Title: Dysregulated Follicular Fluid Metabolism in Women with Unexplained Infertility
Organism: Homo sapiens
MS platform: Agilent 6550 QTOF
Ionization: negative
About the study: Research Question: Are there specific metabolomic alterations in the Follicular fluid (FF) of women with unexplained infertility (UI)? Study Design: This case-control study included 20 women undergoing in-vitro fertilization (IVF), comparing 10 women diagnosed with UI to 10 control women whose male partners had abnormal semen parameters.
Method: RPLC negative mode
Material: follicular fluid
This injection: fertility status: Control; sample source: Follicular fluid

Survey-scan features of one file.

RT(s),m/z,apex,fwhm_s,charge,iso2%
753,843.639,2.1e4,51,-,-
757,807.597,1.0e4,52,1,41
762,857.661,2.1e5,52,1,-
762,831.643,7.2e4,52,1,-
762,797.637,2.0e4,62,1,-
767,847.632,2.7e5,59,1,67
767,821.613,9.8e4,63,1,36
767,771.621,9.3e3,59,1,-
772,859.673,7.2e4,54,1,13
777,571.485,2.8e4,193,1,35
777,599.516,2.1e4,257,1,38
782,835.628,4.3e4,59,1,36
782,799.651,8.8e3,54,1,-
787,905.585,8.0e3,79,1,-
798,907.593,1.1e4,59,1,62
847,852.479,8.2e3,195,-,-
868,816.516,2.7e4,222,1,-
872,802.545,3.6e4,226,1,-
883,826.544,1.4e4,195,1,-
883,845.550,9.4e3,208,-,-
888,830.573,2.1e4,185,1,27
888,804.557,1.9e4,222,-,-
888,828.557,1.6e4,185,1,-
888,850.476,8.8e3,186,1,-
893,846.555,1.3e4,209,-,-
893,854.550,9.0e3,143,1,-
893,842.525,8.6e3,217,-,-
899,792.518,7.2e4,217,1,69
899,818.527,3.4e4,217,1,-
899,844.544,1.8e4,200,-,-
904,820.544,4.4e4,213,1,40
925,796.529,1.3e4,213,-,-
925,166.829,7.7e3,213,-,-
930,840.515,7.8e3,222,-,-
983,144.865,1.8e4,78,-,-
988,164.832,4.0e4,228,-,-
988,146.862,1.7e4,56,-,-
988,848.623,1.1e4,64,-,-
993,160.837,1.4e5,219,1,89
1003,265.141,2.5e5,18,1,5
